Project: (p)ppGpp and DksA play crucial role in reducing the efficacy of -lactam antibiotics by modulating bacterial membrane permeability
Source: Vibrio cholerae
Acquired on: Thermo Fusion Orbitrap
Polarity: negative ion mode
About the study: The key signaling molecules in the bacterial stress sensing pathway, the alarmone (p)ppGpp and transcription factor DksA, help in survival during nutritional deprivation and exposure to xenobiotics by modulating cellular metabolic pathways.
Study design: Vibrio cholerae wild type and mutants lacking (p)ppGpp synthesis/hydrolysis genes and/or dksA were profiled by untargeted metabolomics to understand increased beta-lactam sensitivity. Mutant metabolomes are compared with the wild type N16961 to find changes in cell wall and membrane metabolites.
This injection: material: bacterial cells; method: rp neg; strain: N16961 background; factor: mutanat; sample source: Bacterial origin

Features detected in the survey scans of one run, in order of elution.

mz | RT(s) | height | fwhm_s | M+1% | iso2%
694.103 | 70 | 1.4e4 | 11 | - | -
348.037 | 70 | 1.3e4 | 9 | - | -
420.010 | 70 | 1.3e4 | 11 | - | -
406.012 | 70 | 1.0e4 | 11 | - | -
461.976 | 70 | 1.0e4 | 7 | - | -
512.961 | 70 | 9.6e3 | 14 | - | -
447.029 | 70 | 9.5e3 | 23 | - | -
490.979 | 70 | 9.2e3 | 9 | - | -
434.944 | 70 | 6.1e3 | 9 | - | -
476.014 | 70 | 5.6e3 | 11 | - | -
162.982 | 70 | 5.1e3 | 83 | - | -
211.915 | 70 | 3.8e3 | 12 | - | -
91.234 | 70 | 3.8e3 | 34 | - | -
221.067 | 72 | 3.2e4 | 9 | - | -
257.044 | 72 | 2.8e4 | 9 | - | -
161.045 | 72 | 2.6e4 | 14 | - | -
112.017 | 72 | 1.4e4 | 5 | - | -
521.104 | 72 | 1.1e4 | 7 | - | -
297.954 | 72 | 8.3e3 | 7 | - | -
232.000 | 72 | 8.1e3 | 12 | - | -
415.027 | 72 | 4.7e3 | 19 | - | -
310.931 | 72 | 4.3e3 | 18 | - | -
430.018 | 72 | 3.8e3 | 7 | - | -
249.055 | 74 | 2.1e4 | 14 | - | -
130.051 | 74 | 2.0e4 | 16 | - | -
242.028 | 74 | 1.7e4 | 12 | - | -
84.009 | 74 | 7.1e3 | 11 | - | -
225.915 | 74 | 5.8e3 | 7 | - | -
257.857 | 74 | 4.7e3 | 19 | - | -
174.002 | 76 | 2.9e4 | 9 | - | -
234.062 | 76 | 2.2e4 | 16 | - | -
146.983 | 76 | 2.1e4 | 7 | - | -
204.993 | 76 | 1.5e4 | 9 | - | -
223.918 | 76 | 1.5e4 | 7 | - | -
218.982 | 76 | 1.4e4 | 7 | - | -
283.929 | 76 | 1.2e4 | 7 | - | -
272.958 | 76 | 1.1e4 | 11 | - | -
405.074 | 76 | 1.1e4 | 11 | - | -
188.949 | 76 | 9.8e3 | 9 | - | -
224.999 | 76 | 9.1e3 | 7 | - | -
190.950 | 76 | 8.8e3 | 7 | - | -
273.901 | 76 | 8.5e3 | 7 | - | -
189.957 | 76 | 8.4e3 | 7 | - | -
301.935 | 76 | 6.3e3 | 11 | - | -
124.891 | 76 | 4.5e3 | 9 | - | -
76.012 | 76 | 4.5e3 | 21 | - | -
114.019 | 77 | 1.5e4 | 14 | - | -
218.067 | 77 | 9.3e3 | 14 | - | -
185.866 | 77 | 7.7e3 | 76 | - | -
148.980 | 77 | 6.6e3 | 7 | - | -
311.852 | 77 | 6.0e3 | 69 | - | -
216.031 | 79 | 2.3e4 | 11 | - | -
292.966 | 79 | 2.1e4 | 9 | - | -
99.926 | 79 | 1.3e4 | 78 | - | -
259.019 | 79 | 1.1e4 | 11 | - | -
338.972 | 79 | 7.8e3 | 7 | - | -
90.773 | 79 | 7.6e3 | 23 | - | -
293.974 | 79 | 7.2e3 | 9 | - | -
295.974 | 79 | 6.7e3 | 16 | - | -
325.089 | 79 | 6.3e3 | 11 | - | -
143.865 | 79 | 4.9e3 | 73 | - | -
161.876 | 79 | 4.3e3 | 41 | - | -
342.949 | 79 | 4.3e3 | 7 | - | -
193.035 | 79 | 3.8e3 | 11 | - | -
191.931 | 79 | 3.7e3 | 21 | - | -
132.868 | 81 | 3.4e4 | 30 | - | -
315.833 | 81 | 1.5e4 | 71 | - | -
248.922 | 81 | 8.8e3 | 131 | - | -
205.065 | 81 | 6.9e3 | 7 | - | -
396.046 | 81 | 6.5e3 | 12 | - | -
308.099 | 81 | 6.3e3 | 19 | - | -
731.007 | 81 | 4.1e3 | 16 | - | -
294.892 | 83 | 3.5e4 | 9 | - | -
284.958 | 83 | 3.3e4 | 9 | - | -
251.983 | 83 | 2.5e4 | 9 | - | -
267.955 | 83 | 2.5e4 | 9 | - | -
269.956 | 83 | 2.3e4 | 9 | - | -
258.000 | 83 | 2.1e4 | 9 | - | -
256.005 | 83 | 1.9e4 | 9 | - | -
308.958 | 83 | 1.7e4 | 9 | - | -
352.906 | 83 | 1.7e4 | 9 | - | -
240.924 | 83 | 1.4e4 | 9 | - | -
283.999 | 83 | 1.3e4 | 9 | - | -
181.980 | 83 | 1.3e4 | 9 | - | -
264.900 | 83 | 1.1e4 | 9 | - | -
274.929 | 83 | 9.9e3 | 9 | - | -
221.950 | 83 | 9.2e3 | 9 | - | -
274.917 | 83 | 9.1e3 | 9 | - | -
141.868 | 83 | 8.6e3 | 71 | - | -
286.946 | 83 | 8.4e3 | 9 | - | -
247.898 | 83 | 8.4e3 | 9 | - | -
241.984 | 83 | 8.3e3 | 7 | - | -
236.005 | 83 | 7.8e3 | 9 | - | -
257.926 | 83 | 7.7e3 | 7 | - | -
429.881 | 83 | 7.6e3 | 7 | - | -
319.914 | 83 | 7.1e3 | 7 | - | -
352.945 | 83 | 6.5e3 | 7 | - | -
309.885 | 83 | 6.0e3 | 7 | - | -
340.882 | 83 | 5.4e3 | 7 | - | -
301.948 | 83 | 5.1e3 | 7 | - | -
123.021 | 83 | 4.8e3 | 12 | - | -
205.986 | 83 | 4.8e3 | 9 | - | -
302.924 | 85 | 2.3e4 | 9 | - | -
286.860 | 85 | 2.1e4 | 9 | - | -
333.982 | 85 | 1.7e4 | 9 | - | -
303.936 | 85 | 1.3e4 | 11 | - | -
362.935 | 85 | 1.3e4 | 9 | - | -
380.940 | 85 | 1.2e4 | 11 | - | -
234.856 | 85 | 1.0e4 | 55 | - | -
325.987 | 85 | 9.6e3 | 9 | - | -
250.953 | 85 | 9.5e3 | 9 | - | -
329.943 | 85 | 9.5e3 | 9 | - | -
101.941 | 85 | 8.9e3 | 71 | - | -
146.961 | 85 | 8.8e3 | 27 | - | -
319.970 | 85 | 8.6e3 | 9 | - | -
271.951 | 85 | 8.4e3 | 7 | - | -
166.051 | 85 | 7.9e3 | 16 | - | -
335.943 | 85 | 7.8e3 | 11 | - | -
266.897 | 85 | 7.7e3 | 7 | - | -
224.909 | 85 | 7.1e3 | 30 | - | -
306.901 | 85 | 6.5e3 | 7 | - | -
430.923 | 85 | 4.9e3 | 7 | - | -
263.957 | 85 | 4.3e3 | 23 | - | -
196.885 | 85 | 3.6e3 | 19 | - | -
177.913 | 85 | 3.1e3 | 18 | - | -
129.019 | 86 | 3.0e4 | 16 | - | -
118.051 | 86 | 1.5e4 | 14 | - | -
191.855 | 86 | 1.2e4 | 28 | - | -
173.020 | 86 | 1.0e4 | 7 | - | -
214.893 | 86 | 7.9e3 | 37 | - | -
325.901 | 86 | 6.6e3 | 58 | - | -
261.942 | 86 | 6.5e3 | 11 | - | -
244.885 | 86 | 6.2e3 | 67 | - | -
213.883 | 86 | 4.9e3 | 51 | - | -
282.880 | 86 | 4.3e3 | 18 | - | -
197.890 | 88 | 1.6e4 | 51 | - | -
134.866 | 88 | 1.4e4 | 30 | - | -
261.851 | 88 | 1.3e4 | 69 | - | -
156.030 | 88 | 1.3e4 | 16 | - | -
245.947 | 88 | 7.4e3 | 18 | - | -
357.924 | 88 | 6.7e3 | 12 | - | -
350.858 | 88 | 6.0e3 | 42 | - | -
262.912 | 88 | 5.3e3 | 51 | - | -
290.940 | 88 | 4.5e3 | 12 | - | -
233.931 | 90 | 3.9e4 | 71 | - | -
132.868 | 90 | 3.7e4 | 12 | - | -
352.854 | 90 | 3.5e4 | 67 | - | -
194.924 | 90 | 2.2e4 | 73 | - | -
148.919 | 90 | 1.9e4 | 73 | - | -
216.877 | 90 | 1.6e4 | 69 | - | -
209.919 | 90 | 1.6e4 | 57 | - | -
307.856 | 90 | 1.5e4 | 64 | - | -
232.859 | 90 | 1.5e4 | 51 | - | -
236.927 | 90 | 1.5e4 | 62 | - | -
348.859 | 90 | 1.5e4 | 76 | - | -
207.919 | 90 | 1.4e4 | 69 | - | -
232.932 | 90 | 1.3e4 | 80 | - | -
309.856 | 90 | 1.3e4 | 44 | - | -
243.062 | 90 | 1.1e4 | 16 | - | -
362.876 | 90 | 1.1e4 | 76 | - | -
189.932 | 90 | 1.1e4 | 73 | - | -
136.863 | 90 | 1.0e4 | 7 | - | -
228.905 | 90 | 7.5e3 | 14 | - | -
211.915 | 90 | 6.9e3 | 42 | - | -
194.856 | 90 | 6.0e3 | 27 | - | -
165.929 | 90 | 5.5e3 | 39 | - | -
153.900 | 90 | 5.4e3 | 44 | - | -
369.844 | 90 | 5.4e3 | 37 | - | -
159.894 | 90 | 5.2e3 | 58 | - | -
190.888 | 90 | 5.0e3 | 58 | - | -
173.007 | 90 | 4.7e3 | 23 | - | -
247.885 | 90 | 4.3e3 | 25 | - | -
161.926 | 90 | 3.8e3 | 16 | - | -
197.852 | 90 | 3.7e3 | 14 | - | -
443.831 | 90 | 3.0e3 | 14 | - | -
134.865 | 92 | 2.6e4 | 41 | - | -
179.936 | 92 | 2.5e4 | 69 | - | -
241.899 | 92 | 1.8e4 | 53 | - | -
245.078 | 92 | 8.7e3 | 16 | - | -
218.876 | 92 | 7.1e3 | 18 | - | -
163.913 | 92 | 5.3e3 | 27 | - | -
238.932 | 92 | 5.3e3 | 41 | - | -
410.813 | 92 | 5.1e3 | 30 | - | -
460.856 | 92 | 4.7e3 | 14 | - | -
396.891 | 92 | 4.4e3 | 9 | - | -
309.870 | 92 | 4.1e3 | 16 | - | -
334.880 | 92 | 4.0e3 | 18 | - | -
88.012 | 92 | 3.2e3 | 14 | - | -
226.909 | 93 | 1.9e4 | 18 | - | -
258.916 | 93 | 1.7e4 | 44 | - | -
275.919 | 93 | 1.2e4 | 48 | - | -
137.899 | 93 | 1.1e4 | 81 | - | -
328.904 | 93 | 9.4e3 | 46 | - | -
182.919 | 93 | 8.2e3 | 21 | - | -
302.899 | 93 | 8.1e3 | 30 | - | -
416.847 | 93 | 7.1e3 | 67 | - | -
170.833 | 93 | 6.9e3 | 42 | - | -
186.898 | 93 | 6.4e3 | 67 | - | -
250.133 | 93 | 5.6e3 | 18 | - | -
175.959 | 93 | 5.3e3 | 65 | - | -
